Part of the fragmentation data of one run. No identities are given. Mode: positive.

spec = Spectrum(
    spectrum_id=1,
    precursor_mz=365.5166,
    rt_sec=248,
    mass=[110.0698, 116.0699, 136.0615, 148.0613, 149.0649, 161.0913, 173.0721, 195.1122, 196.0949, 204.1245, 205.1271, 213.1243, 217.0816, 298.1143, 300.1342, 321.1231, 348.1382, 360.6940],
    abundance=[2, 11, 37, 22, 3, 4, 2, 3, 23, 100, 17, 2, 3, 3, 3, 2, 8, 2]
)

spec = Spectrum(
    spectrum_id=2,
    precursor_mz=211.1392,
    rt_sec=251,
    mass=[98.0589, 99.0619, 110.0591, 112.0260, 113.0701, 114.0904, 125.0706, 126.0782, 127.0852, 137.0705, 138.1271, 139.1306, 153.0655, 154.0733, 155.0785, 155.1540, 183.1493, 184.1523],
    abundance=[79, 5, 5, 6, 5, 34, 4, 5, 7, 6, 46, 4, 19, 100, 10, 21, 38, 4]
)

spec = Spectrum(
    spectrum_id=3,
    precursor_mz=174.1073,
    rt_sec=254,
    mass=[101.0367, 103.0524, 104.0487, 117.0570, 118.0645, 119.0690, 128.0490, 129.0489, 130.0647, 132.0438, 132.0779, 133.0469, 143.0574, 146.0593, 155.0609, 156.0431, 160.0230, 171.0545],
    abundance=[5, 8, 32, 26, 37, 5, 100, 5, 21, 72, 5, 7, 4, 18, 3, 4, 6, 3]
)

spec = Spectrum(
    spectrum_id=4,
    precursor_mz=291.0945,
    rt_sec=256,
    mass=[100.0205, 110.0706, 114.0902, 116.0158, 118.0640, 130.0646, 142.0672, 143.0609, 144.0440, 146.0267, 146.0593, 156.0712, 161.0714, 174.0553, 183.1490, 211.1439, 212.1473, 245.0952],
    abundance=[17, 11, 13, 20, 17, 25, 21, 13, 23, 20, 42, 13, 12, 23, 11, 100, 13, 12]
)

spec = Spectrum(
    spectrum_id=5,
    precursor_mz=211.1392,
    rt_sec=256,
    mass=[96.0793, 98.0589, 110.0590, 114.0905, 115.0931, 126.0783, 127.0863, 137.0715, 138.1273, 139.1305, 140.0490, 153.0654, 154.0733, 155.1539, 166.1228, 183.1492, 184.1519, 194.1175],
    abundance=[5, 30, 9, 100, 5, 3, 8, 4, 48, 5, 4, 10, 44, 8, 12, 24, 4, 9]
)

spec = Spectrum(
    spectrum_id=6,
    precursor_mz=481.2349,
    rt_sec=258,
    mass=[112.0388, 114.0545, 116.0701, 138.0910, 139.0498, 141.1015, 161.0923, 162.0955, 167.0444, 183.1127, 207.1127, 210.1236, 230.1138, 235.1083, 249.0873, 252.1344, 253.1378, 321.1551],
    abundance=[8, 8, 5, 30, 9, 10, 100, 6, 5, 46, 14, 17, 9, 7, 5, 44, 6, 8]
)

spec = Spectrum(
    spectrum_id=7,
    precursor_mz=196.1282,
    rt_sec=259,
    mass=[95.0686, 103.0529, 105.0689, 106.0646, 107.0712, 107.0840, 108.0794, 120.0808, 121.0874, 122.0951, 133.1009, 134.0955, 135.1036, 140.0702, 150.0909, 150.1271, 163.0990, 178.1226],
    abundance=[20, 14, 34, 38, 20, 24, 74, 39, 18, 31, 18, 37, 34, 90, 14, 100, 20, 48]
)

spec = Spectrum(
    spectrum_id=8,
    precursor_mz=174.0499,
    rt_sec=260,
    mass=[95.0487, 101.0371, 103.0535, 104.0489, 105.0481, 117.0562, 118.0644, 119.0668, 128.0489, 129.0471, 130.0398, 130.0643, 131.0668, 132.0434, 133.0465, 146.0592, 147.0627, 156.0439],
    abundance=[5, 7, 13, 45, 5, 27, 64, 7, 100, 10, 4, 79, 8, 92, 8, 23, 4, 4]
)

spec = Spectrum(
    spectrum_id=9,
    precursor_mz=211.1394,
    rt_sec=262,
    mass=[96.0798, 98.0590, 99.0625, 110.0588, 114.0905, 115.0936, 125.0702, 127.0859, 138.1272, 139.1303, 153.0656, 154.0734, 155.0768, 155.1537, 166.1227, 183.1491, 184.1517, 194.1171],
    abundance=[5, 100, 6, 7, 77, 5, 4, 11, 54, 4, 8, 40, 3, 10, 6, 29, 3, 8]
)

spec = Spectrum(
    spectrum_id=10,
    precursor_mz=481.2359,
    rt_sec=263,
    mass=[112.0388, 114.0539, 138.0907, 143.0807, 161.0922, 162.0945, 166.0861, 167.0456, 183.1127, 207.1127, 210.1239, 230.1131, 235.1080, 252.1345, 253.1366, 272.1244, 304.1284, 321.1561],
    abundance=[6, 6, 25, 6, 100, 6, 5, 6, 39, 13, 16, 7, 7, 44, 5, 5, 5, 8]
)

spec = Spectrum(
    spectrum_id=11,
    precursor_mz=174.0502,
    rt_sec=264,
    mass=[95.0467, 101.0370, 102.0464, 103.0537, 104.0483, 105.0426, 117.0567, 118.0641, 119.0678, 128.0487, 129.0484, 130.0646, 131.0671, 132.0440, 133.0479, 145.0764, 146.0599, 147.0630],
    abundance=[4, 8, 4, 23, 42, 5, 26, 75, 7, 100, 11, 75, 8, 87, 8, 4, 28, 4]
)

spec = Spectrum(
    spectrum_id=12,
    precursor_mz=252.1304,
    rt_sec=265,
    mass=[109.0752, 110.0702, 118.0645, 120.0802, 124.0749, 124.1110, 132.0792, 134.0261, 135.0902, 136.0972, 137.1069, 140.1057, 146.0603, 156.0759, 190.1214, 208.1324, 236.1181, 237.1036],
    abundance=[11, 48, 25, 21, 20, 11, 16, 23, 11, 11, 100, 11, 12, 13, 13, 19, 14, 15]
)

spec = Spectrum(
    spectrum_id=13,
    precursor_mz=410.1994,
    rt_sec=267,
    mass=[96.0069, 96.0433, 97.0386, 110.0956, 112.0385, 113.1066, 120.0798, 138.0909, 141.1016, 155.1179, 166.0864, 167.0456, 183.1128, 184.1160, 207.1130, 210.1238, 235.1076, 252.1346],
    abundance=[11, 10, 10, 11, 23, 8, 9, 100, 15, 13, 11, 10, 87, 9, 22, 53, 17, 16]
)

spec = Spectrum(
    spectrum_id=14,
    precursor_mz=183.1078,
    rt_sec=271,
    mass=[96.0771, 97.9679, 107.0580, 110.0693, 112.1106, 115.0550, 116.0492, 117.0552, 118.0642, 122.0843, 130.0634, 135.0918, 137.1120, 140.1072, 144.0436, 145.0525, 151.0859, 160.0777],
    abundance=[19, 49, 19, 21, 25, 44, 38, 31, 36, 20, 26, 36, 21, 39, 100, 22, 20, 28]
)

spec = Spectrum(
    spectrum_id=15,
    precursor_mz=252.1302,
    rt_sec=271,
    mass=[109.0740, 110.0341, 110.0697, 116.0487, 117.0573, 120.0793, 124.0742, 128.0451, 129.0681, 130.0652, 132.0798, 137.0698, 144.0439, 145.0471, 167.0723, 168.0806, 192.0768, 209.1072],
    abundance=[8, 100, 17, 24, 7, 10, 32, 13, 11, 11, 9, 20, 63, 8, 12, 23, 8, 26]
)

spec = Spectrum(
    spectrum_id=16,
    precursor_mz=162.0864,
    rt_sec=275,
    mass=[102.0525, 103.0533, 104.0581, 105.0438, 106.0641, 107.0485, 116.0500, 117.0545, 118.0653, 119.0740, 120.0799, 121.0842, 130.0614, 144.0428],
    abundance=[2, 85, 4, 11, 4, 3, 3, 3, 5, 3, 100, 6, 2, 3]
)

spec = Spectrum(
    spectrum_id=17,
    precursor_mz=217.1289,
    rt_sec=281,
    mass=[103.0536, 105.0694, 108.0549, 115.0534, 116.0497, 118.0646, 120.0798, 130.0640, 132.0438, 136.0215, 144.0448, 157.0750, 158.0589, 160.0219, 171.0549, 172.0386, 176.0182, 215.0654],
    abundance=[46, 44, 44, 38, 71, 42, 50, 100, 49, 27, 24, 27, 26, 39, 24, 28, 34, 24]
)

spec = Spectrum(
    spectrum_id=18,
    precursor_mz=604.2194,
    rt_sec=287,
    mass=[116.0698, 169.1334, 184.0755, 197.1284, 198.1314, 213.1233, 214.1267, 217.1333, 229.0973, 230.1005, 245.1282, 296.1973, 297.2004, 312.1912, 360.1918, 367.2703, 395.2655, 396.2689],
    abundance=[18, 26, 17, 56, 5, 100, 11, 18, 39, 5, 18, 57, 8, 6, 15, 9, 36, 5]
)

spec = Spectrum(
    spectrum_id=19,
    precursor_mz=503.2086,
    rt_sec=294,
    mass=[116.0695, 130.0647, 146.0597, 156.0806, 159.0924, 183.0919, 184.0756, 185.0796, 188.0704, 213.1237, 229.0972, 230.1003, 257.0924, 283.1440, 328.1662, 356.1607, 390.1794, 503.2133],
    abundance=[5, 9, 3, 3, 4, 13, 53, 6, 6, 5, 100, 15, 4, 5, 3, 3, 4, 7]
)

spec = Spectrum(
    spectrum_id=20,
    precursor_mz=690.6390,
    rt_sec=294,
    mass=[116.0704, 120.0654, 187.1080, 187.1446, 213.1231, 215.1023, 216.1073, 230.1132, 286.1414, 302.1302, 369.1776, 383.1909, 387.1883, 684.3094, 684.6410, 684.9734, 688.3163, 690.6458],
    abundance=[25, 6, 52, 7, 34, 65, 11, 19, 16, 7, 12, 7, 8, 9, 9, 7, 7, 100]
)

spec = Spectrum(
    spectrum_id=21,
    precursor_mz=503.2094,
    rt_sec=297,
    mass=[116.0698, 130.0644, 136.0755, 159.0918, 183.0916, 184.0759, 185.0796, 188.0708, 199.1078, 213.1229, 225.1608, 229.0970, 230.1005, 257.0913, 362.1888, 390.1812, 391.1858, 503.2137],
    abundance=[17, 7, 4, 4, 10, 49, 7, 5, 4, 15, 4, 100, 15, 4, 3, 14, 3, 7]
)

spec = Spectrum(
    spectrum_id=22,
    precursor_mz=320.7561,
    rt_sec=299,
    mass=[100.0743, 106.9973, 110.0705, 114.0908, 118.0310, 120.0800, 122.0959, 124.0248, 130.0640, 132.0786, 142.0858, 146.0596, 147.0579, 150.0910, 157.0429, 195.0620, 227.1143, 235.1073],
    abundance=[6, 22, 100, 67, 7, 7, 9, 6, 10, 7, 26, 6, 7, 6, 6, 11, 11, 6]
)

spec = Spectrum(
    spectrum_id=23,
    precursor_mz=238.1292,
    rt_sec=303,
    mass=[103.0522, 118.0642, 120.0792, 130.0645, 131.0695, 140.0473, 142.0647, 143.0583, 156.0665, 157.0765, 158.0808, 169.0773, 179.0806, 196.0864, 197.0940, 209.0948, 210.1015, 211.1225],
    abundance=[14, 20, 19, 86, 15, 13, 53, 23, 13, 50, 16, 21, 14, 100, 88, 18, 13, 18]
)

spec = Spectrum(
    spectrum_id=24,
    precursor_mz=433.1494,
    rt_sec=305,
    mass=[100.0206, 116.0698, 128.0695, 130.0854, 144.0437, 162.0369, 188.0158, 215.0641, 225.1021, 227.1176, 243.0589, 254.1284, 271.0887, 300.1345, 334.1221, 387.1490, 389.1640, 433.1540],
    abundance=[36, 21, 40, 51, 19, 18, 27, 22, 20, 19, 62, 35, 18, 56, 39, 32, 37, 100]
)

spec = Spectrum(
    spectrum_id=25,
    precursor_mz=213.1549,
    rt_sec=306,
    mass=[98.0591, 116.0489, 118.0635, 128.0487, 130.0642, 132.0435, 140.1431, 142.0516, 143.0706, 144.0443, 148.0217, 156.0811, 157.0595, 160.0220, 171.0553, 187.0325, 188.0173, 199.1230],
    abundance=[25, 51, 28, 57, 100, 50, 48, 27, 23, 27, 30, 23, 69, 65, 50, 25, 62, 37]
)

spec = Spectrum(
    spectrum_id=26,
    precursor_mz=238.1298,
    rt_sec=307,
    mass=[103.0546, 105.0690, 106.0662, 120.0797, 130.0650, 138.0533, 143.0608, 144.0800, 156.0810, 157.0764, 160.0224, 160.0763, 169.0775, 194.1169, 196.0855, 197.0965, 211.1214, 238.1334],
    abundance=[17, 49, 7, 33, 12, 10, 11, 9, 10, 9, 12, 19, 13, 13, 18, 15, 8, 100]
)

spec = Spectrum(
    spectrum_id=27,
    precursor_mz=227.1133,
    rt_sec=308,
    mass=[95.0594, 96.0437, 116.0471, 118.0642, 121.0751, 122.0869, 124.0760, 125.0715, 127.0577, 130.0655, 133.0663, 136.0786, 139.0551, 149.1075, 161.0618, 181.0979, 194.0705, 221.0946],
    abundance=[53, 31, 43, 72, 43, 37, 39, 29, 30, 63, 33, 31, 35, 33, 31, 100, 29, 31]
)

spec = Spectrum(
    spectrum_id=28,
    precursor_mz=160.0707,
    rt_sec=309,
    mass=[105.0420, 106.0652, 109.0498, 115.0497, 116.0099, 116.0481, 116.9750, 117.0558, 118.0641, 118.0886, 119.0667, 124.1137, 128.0613, 130.0659, 133.0549, 134.0826, 150.0653, 160.0738],
    abundance=[2, 4, 3, 2, 4, 4, 4, 17, 100, 2, 13, 3, 3, 4, 2, 2, 2, 10]
)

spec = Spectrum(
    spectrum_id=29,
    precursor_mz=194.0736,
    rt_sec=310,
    mass=[98.0592, 104.0489, 106.0271, 107.0476, 108.0793, 120.0778, 124.1114, 130.0636, 144.0445, 146.0598, 149.1055, 150.0014, 154.0742, 163.0885, 164.1049, 169.1320, 177.9952, 191.0878],
    abundance=[100, 37, 52, 53, 42, 21, 42, 55, 25, 30, 26, 21, 56, 28, 38, 41, 49, 42]
)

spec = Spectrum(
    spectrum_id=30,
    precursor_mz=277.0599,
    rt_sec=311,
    mass=[104.0157, 114.0004, 117.0568, 118.0646, 120.0808, 130.0650, 132.0107, 135.0261, 143.0595, 145.0758, 160.0207, 162.0368, 191.0862, 192.0931, 202.0776, 203.0870, 220.0882, 249.0692],
    abundance=[23, 15, 26, 27, 11, 36, 100, 13, 12, 10, 11, 32, 28, 52, 11, 23, 64, 22]
)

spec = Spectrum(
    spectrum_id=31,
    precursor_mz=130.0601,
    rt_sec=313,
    mass=[95.0491, 102.0447, 103.0531, 104.0555, 104.0815, 105.0434, 106.0465, 115.0540, 117.0569, 128.0479, 130.0639],
    abundance=[5, 11, 74, 10, 3, 20, 2, 3, 5, 9, 100]
)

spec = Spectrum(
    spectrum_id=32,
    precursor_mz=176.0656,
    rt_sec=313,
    mass=[103.0532, 104.0547, 105.0440, 117.0563, 128.0486, 130.0645, 131.0678],
    abundance=[25, 2, 2, 3, 3, 100, 10]
)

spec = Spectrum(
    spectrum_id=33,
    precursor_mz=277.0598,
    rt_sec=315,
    mass=[104.0149, 114.0003, 117.0569, 118.0641, 120.0804, 130.0647, 132.0108, 133.0128, 135.0252, 143.0603, 145.0755, 160.0217, 162.0376, 191.0852, 192.0936, 203.0854, 220.0882, 249.0692],
    abundance=[18, 16, 17, 18, 7, 32, 100, 6, 6, 8, 9, 10, 15, 18, 22, 11, 29, 19]
)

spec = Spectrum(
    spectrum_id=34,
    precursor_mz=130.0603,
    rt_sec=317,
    mass=[95.0482, 102.0450, 103.0523, 104.0546, 105.0440, 106.0415, 106.0615, 117.0601, 127.0557, 128.0478],
    abundance=[8, 5, 100, 28, 40, 7, 7, 7, 5, 10]
)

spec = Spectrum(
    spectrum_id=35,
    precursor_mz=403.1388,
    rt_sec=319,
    mass=[114.0545, 116.0697, 128.0703, 129.1013, 130.0845, 143.0596, 144.0437, 145.0470, 146.0270, 160.0219, 213.1239, 252.1142, 270.1231, 286.1012, 298.1187, 332.1064, 333.1093, 403.1433],
    abundance=[7, 14, 28, 6, 10, 36, 100, 10, 6, 7, 6, 11, 9, 11, 21, 79, 10, 20]
)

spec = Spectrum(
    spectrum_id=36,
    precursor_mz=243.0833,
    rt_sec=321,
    mass=[95.0833, 98.0588, 103.0517, 120.0791, 129.0589, 130.0646, 132.0790, 138.1275, 144.0437, 154.0729, 157.0766, 158.0620, 172.0870, 184.0865, 210.1032, 211.1087, 240.1481, 241.1528],
    abundance=[29, 29, 26, 100, 20, 78, 18, 28, 63, 54, 82, 20, 22, 36, 66, 46, 93, 25]
)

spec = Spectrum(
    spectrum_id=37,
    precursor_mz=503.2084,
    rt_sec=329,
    mass=[130.0642, 146.0594, 159.0914, 183.0917, 184.0756, 185.0789, 188.0709, 199.1080, 229.0971, 230.1005, 255.1491, 257.0923, 283.1450, 328.1653, 356.1603, 503.2128],
    abundance=[9, 2, 3, 12, 51, 5, 6, 2, 100, 12, 2, 3, 4, 3, 2, 5]
)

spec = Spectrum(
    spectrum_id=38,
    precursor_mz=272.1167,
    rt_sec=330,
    mass=[116.0493, 118.0641, 128.0522, 129.0556, 129.1012, 130.0646, 130.0856, 131.0895, 143.0608, 144.0438, 145.0771, 147.1140, 155.0629, 156.0678, 157.0691, 162.0371, 189.0471, 225.1259],
    abundance=[5, 9, 24, 5, 18, 5, 29, 6, 5, 9, 7, 10, 100, 53, 5, 14, 29, 6]
)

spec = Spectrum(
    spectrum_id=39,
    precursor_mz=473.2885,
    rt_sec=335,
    mass=[116.0696, 120.0791, 128.0701, 130.0650, 170.0614, 183.0908, 183.1493, 184.0760, 188.0704, 211.1447, 212.1015, 213.1233, 215.0808, 219.1120, 229.0967, 236.1409, 309.1517, 310.2147],
    abundance=[64, 13, 9, 8, 11, 7, 13, 15, 9, 9, 23, 100, 11, 7, 31, 10, 7, 8]
)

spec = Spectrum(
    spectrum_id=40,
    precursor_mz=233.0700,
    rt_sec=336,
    mass=[116.0154, 116.0497, 117.0568, 118.0637, 128.0486, 130.0643, 131.0682, 145.0759, 155.0595, 160.0211, 161.0265, 162.0372, 169.0769, 181.0956, 192.1367, 203.0635, 205.0786, 215.0636],
    abundance=[56, 8, 41, 46, 11, 100, 10, 35, 8, 8, 7, 29, 7, 8, 10, 22, 17, 9]
)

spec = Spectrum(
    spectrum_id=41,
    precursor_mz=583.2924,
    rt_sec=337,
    mass=[102.0542, 116.0697, 199.1435, 213.1228, 215.1384, 227.1390, 255.1354, 261.1589, 279.1698, 310.1768, 323.1604, 324.1630, 351.1554, 352.1582, 368.2187, 450.2237, 451.2271, 468.2346],
    abundance=[3, 25, 3, 10, 10, 4, 12, 4, 3, 5, 100, 15, 61, 13, 3, 23, 4, 3]
)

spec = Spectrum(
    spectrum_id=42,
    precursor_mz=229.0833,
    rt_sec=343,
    mass=[96.0077, 112.0384, 114.0412, 114.0891, 125.0718, 130.0639, 143.0730, 144.0433, 154.1602, 155.0617, 169.0822, 181.0748, 181.0961, 182.0832, 186.1164, 198.1015, 214.0560, 215.0593],
    abundance=[9, 7, 8, 11, 7, 14, 6, 8, 8, 10, 8, 18, 11, 21, 18, 7, 100, 21]
)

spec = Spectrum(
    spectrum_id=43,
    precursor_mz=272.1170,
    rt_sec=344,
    mass=[100.0742, 116.0516, 118.0643, 120.0066, 128.0516, 129.0563, 130.0646, 143.0603, 145.0756, 155.0633, 156.0677, 157.0716, 160.0211, 162.0376, 189.0481, 206.0787, 270.1031, 270.1981],
    abundance=[4, 6, 14, 9, 30, 10, 12, 4, 24, 97, 100, 14, 4, 25, 39, 5, 4, 5]
)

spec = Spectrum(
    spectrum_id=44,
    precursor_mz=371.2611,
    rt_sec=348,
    mass=[114.0907, 116.0700, 120.0801, 129.1017, 130.0856, 143.1171, 144.1211, 147.1124, 171.1127, 185.1648, 213.1593, 233.1653, 242.1864, 260.1966, 270.1823, 312.2287, 359.2651, 371.2655],
    abundance=[10, 14, 12, 17, 16, 100, 8, 40, 60, 36, 35, 6, 7, 43, 11, 10, 19, 36]
)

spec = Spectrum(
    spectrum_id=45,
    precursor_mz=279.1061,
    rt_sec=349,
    mass=[103.0521, 105.0334, 127.0545, 130.0660, 155.0611, 190.0779, 191.0852, 192.0928, 193.0966, 202.0769, 203.0853, 204.0932, 205.1007, 219.0811, 220.0881, 221.0916, 234.1486, 235.1111],
    abundance=[4, 7, 4, 5, 6, 9, 64, 79, 14, 23, 24, 12, 12, 11, 100, 19, 14, 9]
)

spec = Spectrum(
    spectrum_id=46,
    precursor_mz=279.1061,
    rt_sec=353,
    mass=[115.0537, 130.0642, 155.0600, 178.0768, 190.0776, 191.0859, 192.0931, 193.0976, 202.0770, 203.0858, 204.0925, 205.1015, 219.0793, 220.0884, 221.0900, 222.0937, 235.1112, 279.1097],
    abundance=[5, 5, 8, 4, 8, 56, 100, 15, 20, 29, 13, 12, 7, 96, 16, 4, 6, 11]
)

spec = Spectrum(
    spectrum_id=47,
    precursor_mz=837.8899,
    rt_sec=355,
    mass=[116.0699, 213.1236, 214.1227, 230.1111, 231.0957, 246.1531, 252.1306, 415.1979, 427.2501, 466.2654, 521.2545, 556.7714, 557.2780, 615.3169, 637.2990, 833.5031, 834.3876, 837.8925],
    abundance=[92, 100, 26, 52, 24, 20, 20, 25, 29, 27, 27, 57, 40, 31, 28, 39, 29, 24]
)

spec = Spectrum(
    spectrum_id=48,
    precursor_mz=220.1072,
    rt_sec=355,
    mass=[105.0686, 118.0634, 120.0787, 128.0490, 130.0649, 132.0432, 133.0463, 134.9570, 141.0446, 144.0452, 146.0602, 158.0612, 165.0533, 175.0598, 191.0839, 201.0987, 204.0962, 218.1245],
    abundance=[31, 24, 31, 24, 79, 100, 23, 31, 23, 47, 32, 61, 24, 26, 84, 42, 28, 27]
)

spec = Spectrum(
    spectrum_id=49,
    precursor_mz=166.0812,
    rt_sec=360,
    mass=[97.0747, 98.9855, 103.0528, 104.0566, 105.0421, 105.0666, 110.0826, 115.0520, 115.9813, 117.0570, 117.9258, 120.0796, 123.0063, 128.9494, 133.0560, 141.0171, 142.0426, 154.9628],
    abundance=[15, 20, 100, 16, 37, 18, 21, 20, 16, 41, 24, 70, 24, 20, 16, 21, 21, 16]
)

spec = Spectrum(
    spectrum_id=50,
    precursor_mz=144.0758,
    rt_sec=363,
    mass=[99.9891, 110.9758, 115.0530, 116.0493, 117.0566, 117.0673, 117.8471, 118.0657, 118.9068, 126.0453, 127.0533, 128.0497, 130.0621, 131.0647, 134.0602, 134.9195, 142.0643, 144.0795],
    abundance=[11, 8, 100, 72, 57, 58, 7, 24, 9, 9, 17, 22, 11, 7, 9, 7, 28, 58]
)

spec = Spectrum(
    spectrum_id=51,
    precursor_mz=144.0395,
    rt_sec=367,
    mass=[95.1273, 96.0422, 100.0001, 103.0526, 104.0587, 105.0417, 108.0671, 110.0591, 115.0545, 116.0485, 117.0571, 117.0675, 118.0702, 119.0143, 128.0460, 128.0573],
    abundance=[3, 11, 12, 21, 11, 6, 9, 10, 23, 100, 14, 15, 8, 7, 8, 9]
)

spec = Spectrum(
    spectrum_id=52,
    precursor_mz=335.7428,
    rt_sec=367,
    mass=[129.1018, 130.0642, 130.0857, 144.0443, 147.1125, 148.1153, 171.1493, 172.1528, 185.1645, 186.1682, 199.1445, 213.1593, 214.1633, 216.1062, 242.1857, 260.1969, 261.1998, 312.2290],
    abundance=[27, 12, 33, 4, 72, 5, 100, 9, 58, 7, 35, 51, 7, 4, 7, 68, 11, 11]
)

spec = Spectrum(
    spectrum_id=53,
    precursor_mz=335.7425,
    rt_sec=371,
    mass=[116.0701, 129.1019, 130.0854, 144.0431, 147.1122, 171.1491, 172.1523, 185.1651, 199.1438, 200.1472, 213.1600, 214.1629, 242.1882, 260.1972, 261.2005, 286.2125, 312.2282, 326.2446],
    abundance=[4, 31, 21, 8, 65, 100, 9, 50, 32, 5, 46, 6, 8, 70, 10, 4, 11, 4]
)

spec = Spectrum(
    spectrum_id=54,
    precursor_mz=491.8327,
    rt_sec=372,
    mass=[116.0702, 143.1160, 144.0432, 147.1133, 171.1137, 185.1280, 213.1229, 213.1592, 256.2013, 257.1619, 258.1446, 275.1713, 284.1956, 351.2038, 355.2715, 383.2647, 388.2542, 491.8376],
    abundance=[41, 12, 7, 10, 9, 38, 12, 13, 12, 10, 14, 8, 20, 24, 10, 13, 15, 100]
)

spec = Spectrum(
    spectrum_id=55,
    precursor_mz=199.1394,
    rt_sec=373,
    mass=[98.0592, 100.0747, 108.0785, 115.0542, 124.1104, 128.9527, 130.0701, 140.0711, 142.1585, 143.0738, 143.1625, 154.0732, 160.0217, 161.0278, 169.1327, 176.0506, 181.0768, 197.1278],
    abundance=[31, 16, 5, 8, 9, 5, 5, 5, 100, 6, 13, 26, 18, 7, 14, 6, 6, 16]
)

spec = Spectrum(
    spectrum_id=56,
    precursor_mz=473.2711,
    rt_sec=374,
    mass=[98.0595, 116.0700, 120.0799, 126.0547, 157.0586, 170.0596, 195.1125, 213.1597, 217.1334, 228.1341, 245.1284, 256.1285, 258.1447, 279.1706, 327.1451, 376.2226, 377.2272, 473.2758],
    abundance=[17, 18, 62, 18, 10, 13, 12, 14, 57, 11, 41, 32, 13, 42, 15, 48, 12, 100]
)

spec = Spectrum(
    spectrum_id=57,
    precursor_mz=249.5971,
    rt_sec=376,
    mass=[104.0519, 120.0428, 121.0829, 128.1052, 135.0906, 137.0729, 149.0703, 164.0741, 190.0844, 197.0572, 200.1080, 200.1326, 204.1393, 205.1343, 206.1287, 232.1311, 233.1355, 246.1959],
    abundance=[63, 38, 23, 19, 38, 40, 28, 25, 19, 23, 28, 23, 20, 100, 19, 30, 22, 42]
)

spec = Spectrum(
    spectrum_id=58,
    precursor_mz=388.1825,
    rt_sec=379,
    mass=[116.0687, 130.0648, 131.0688, 136.9744, 144.0437, 144.0821, 146.0599, 149.0243, 156.0803, 183.0917, 184.0761, 185.0785, 185.1059, 188.0703, 229.0970, 230.1013, 385.1773, 386.1836],
    abundance=[4, 37, 4, 5, 3, 4, 8, 3, 11, 26, 100, 11, 4, 6, 53, 5, 12, 3]
)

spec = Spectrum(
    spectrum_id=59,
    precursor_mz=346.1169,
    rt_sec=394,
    mass=[101.0036, 128.0702, 142.0518, 143.0600, 144.0439, 159.0917, 160.0605, 162.0373, 169.0411, 190.0322, 252.1133, 259.1462, 269.1020, 285.0905, 300.1166, 301.1190, 302.1150, 302.1989],
    abundance=[6, 5, 7, 7, 21, 8, 15, 27, 5, 21, 16, 6, 5, 7, 100, 22, 7, 5]
)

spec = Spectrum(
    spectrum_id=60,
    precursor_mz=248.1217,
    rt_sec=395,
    mass=[98.0594, 105.0683, 120.0431, 120.0792, 130.0625, 144.0168, 144.0447, 145.0515, 149.1064, 154.0734, 155.0726, 160.0832, 166.9971, 172.1113, 184.0217, 196.0889, 202.2010, 209.1660],
    abundance=[86, 27, 24, 100, 20, 20, 75, 19, 36, 45, 23, 19, 18, 43, 20, 24, 28, 19]
)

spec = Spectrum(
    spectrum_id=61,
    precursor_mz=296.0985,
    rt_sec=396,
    mass=[105.0684, 108.0445, 118.0646, 130.0649, 143.0610, 144.0442, 156.0459, 160.0220, 174.0800, 181.1004, 203.0870, 220.0900, 222.1021, 223.1062, 235.1133, 252.1127, 268.1084, 296.1027],
    abundance=[12, 17, 17, 13, 39, 17, 14, 13, 13, 15, 12, 13, 100, 14, 13, 59, 20, 90]
)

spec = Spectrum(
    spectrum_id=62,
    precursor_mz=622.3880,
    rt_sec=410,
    mass=[116.0685, 120.0805, 147.1127, 213.1238, 214.1248, 233.1640, 258.1478, 261.1600, 267.2070, 275.1710, 299.1741, 388.2563, 389.2591, 487.3250, 492.3174, 492.8191, 548.8572, 622.3922],
    abundance=[9, 33, 8, 63, 9, 33, 6, 12, 5, 17, 5, 29, 7, 7, 20, 12, 8, 100]
)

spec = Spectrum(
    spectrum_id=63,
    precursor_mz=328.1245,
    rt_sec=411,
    mass=[108.0426, 112.0749, 116.0486, 126.0541, 143.0601, 144.0452, 144.0611, 152.9454, 158.0809, 189.0650, 222.1031, 223.1041, 250.0983, 268.1075, 270.1242, 296.1026, 297.1071, 298.1124],
    abundance=[9, 84, 6, 11, 83, 9, 12, 6, 48, 24, 37, 9, 16, 11, 10, 100, 27, 9]
)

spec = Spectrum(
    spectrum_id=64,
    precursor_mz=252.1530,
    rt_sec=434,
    mass=[107.0592, 115.0540, 116.0485, 128.0495, 128.1053, 129.0526, 129.0689, 130.0628, 132.9560, 138.9750, 138.9988, 142.0676, 143.0598, 154.0666, 156.0458, 156.0778, 207.0913, 236.0872],
    abundance=[7, 6, 6, 6, 5, 6, 4, 10, 4, 4, 5, 4, 100, 7, 3, 5, 7, 4]
)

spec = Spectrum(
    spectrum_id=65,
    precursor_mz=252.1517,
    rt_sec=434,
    mass=[97.0640, 113.0175, 115.0539, 116.0491, 118.0622, 126.0338, 130.0628, 143.0599, 149.1096, 156.0446, 165.0672, 167.1211, 178.0756, 183.0919, 185.0709, 207.0906, 250.2178, 252.1552],
    abundance=[7, 7, 9, 12, 9, 7, 9, 100, 11, 18, 9, 9, 7, 8, 8, 12, 7, 18]
)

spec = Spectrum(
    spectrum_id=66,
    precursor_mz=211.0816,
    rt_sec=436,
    mass=[98.0590, 114.0917, 115.0532, 137.0714, 139.0537, 140.0489, 142.0654, 154.0732, 166.0646, 167.0606, 168.0680, 169.0760, 170.0792, 183.1483, 185.0710, 192.0679, 193.0760, 194.0795],
    abundance=[17, 8, 43, 5, 5, 17, 10, 7, 11, 33, 22, 100, 9, 5, 5, 11, 92, 13]
)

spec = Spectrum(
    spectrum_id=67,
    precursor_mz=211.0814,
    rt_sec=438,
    mass=[98.0588, 114.0893, 115.0528, 116.0550, 137.0686, 138.1281, 140.0489, 142.0641, 154.0735, 166.0646, 167.0606, 168.0674, 169.0761, 170.0802, 185.0719, 192.0671, 193.0760, 194.0775],
    abundance=[18, 8, 34, 4, 4, 6, 22, 10, 10, 9, 24, 15, 100, 7, 4, 12, 81, 8]
)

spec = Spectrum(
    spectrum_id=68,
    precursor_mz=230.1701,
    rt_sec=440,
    mass=[97.0631, 116.0504, 125.0695, 129.0716, 129.0928, 144.0439, 145.0464, 146.1176, 147.1181, 148.1200, 169.0970, 180.0075, 181.0966, 184.1074, 191.0842, 202.0809, 203.0836, 205.0158],
    abundance=[9, 15, 9, 8, 5, 100, 10, 94, 10, 6, 6, 6, 18, 6, 9, 8, 6, 5]
)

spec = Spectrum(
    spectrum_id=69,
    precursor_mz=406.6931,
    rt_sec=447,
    mass=[118.9833, 130.0648, 131.0683, 134.9781, 144.0805, 155.0134, 262.1033, 293.1216, 300.0702, 327.1599, 328.1458, 336.1587, 341.6526, 350.1542, 350.6540, 384.6828, 397.6922, 406.6975],
    abundance=[21, 100, 31, 27, 16, 27, 14, 14, 14, 11, 11, 12, 12, 51, 20, 29, 34, 81]
)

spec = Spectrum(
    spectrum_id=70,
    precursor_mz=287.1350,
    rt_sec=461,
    mass=[122.0071, 130.0649, 131.0676, 144.0441, 146.0587, 158.0592, 159.0536, 167.0607, 171.0902, 207.1727, 211.1442, 213.1393, 214.1663, 227.1577, 228.1613, 243.1494, 244.1786, 271.2161],
    abundance=[16, 100, 14, 20, 16, 45, 38, 25, 16, 15, 48, 17, 19, 44, 18, 19, 24, 27]
)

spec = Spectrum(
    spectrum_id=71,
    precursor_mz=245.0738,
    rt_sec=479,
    mass=[95.0839, 97.9934, 98.0591, 98.9737, 100.0212, 105.0426, 120.0802, 123.0040, 134.9802, 142.0388, 145.0735, 153.0681, 154.0742, 155.0706, 156.0803, 160.0107, 166.9947, 201.1377],
    abundance=[32, 14, 49, 15, 14, 15, 100, 14, 17, 15, 26, 22, 64, 15, 20, 15, 18, 21]
)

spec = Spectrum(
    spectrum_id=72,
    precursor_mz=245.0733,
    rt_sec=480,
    mass=[95.0596, 95.0830, 98.0581, 98.9725, 100.0760, 103.0517, 105.0706, 112.0308, 115.0528, 120.0803, 123.0097, 126.1239, 154.0727, 156.0679, 159.0904, 163.1092, 168.9167, 172.1103],
    abundance=[17, 24, 49, 15, 20, 15, 24, 17, 18, 100, 30, 15, 49, 25, 27, 18, 19, 22]
)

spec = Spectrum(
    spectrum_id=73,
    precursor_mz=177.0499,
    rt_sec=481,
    mass=[98.9896, 101.0017, 111.0435, 115.0506, 116.0074, 116.0591, 117.0544, 117.0685, 121.0288, 121.0737, 122.0321, 128.0610, 134.9796, 138.9624, 149.0230, 149.1061, 150.0274, 164.0690],
    abundance=[5, 27, 7, 7, 6, 10, 5, 8, 47, 5, 12, 9, 5, 5, 100, 5, 10, 5]
)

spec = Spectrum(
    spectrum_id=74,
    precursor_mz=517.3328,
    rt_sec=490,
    mass=[119.0796, 120.0806, 121.0827, 129.1015, 130.0857, 147.1128, 182.1310, 195.1127, 212.1050, 230.1122, 283.1060, 294.1831, 311.1743, 329.1829, 375.7283, 394.3057, 419.2450, 517.3368],
    abundance=[7, 42, 6, 83, 21, 41, 6, 10, 6, 19, 9, 19, 6, 11, 15, 6, 7, 100]
)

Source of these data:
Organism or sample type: Photorhabdus or Xenorhabdus
Instrument: impact
Preparation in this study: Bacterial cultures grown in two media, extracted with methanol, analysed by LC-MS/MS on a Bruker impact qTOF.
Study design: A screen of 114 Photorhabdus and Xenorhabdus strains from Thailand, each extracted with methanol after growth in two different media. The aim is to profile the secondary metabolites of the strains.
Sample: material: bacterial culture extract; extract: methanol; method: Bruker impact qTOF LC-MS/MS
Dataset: PhotoXeno Thai screen
Keywords: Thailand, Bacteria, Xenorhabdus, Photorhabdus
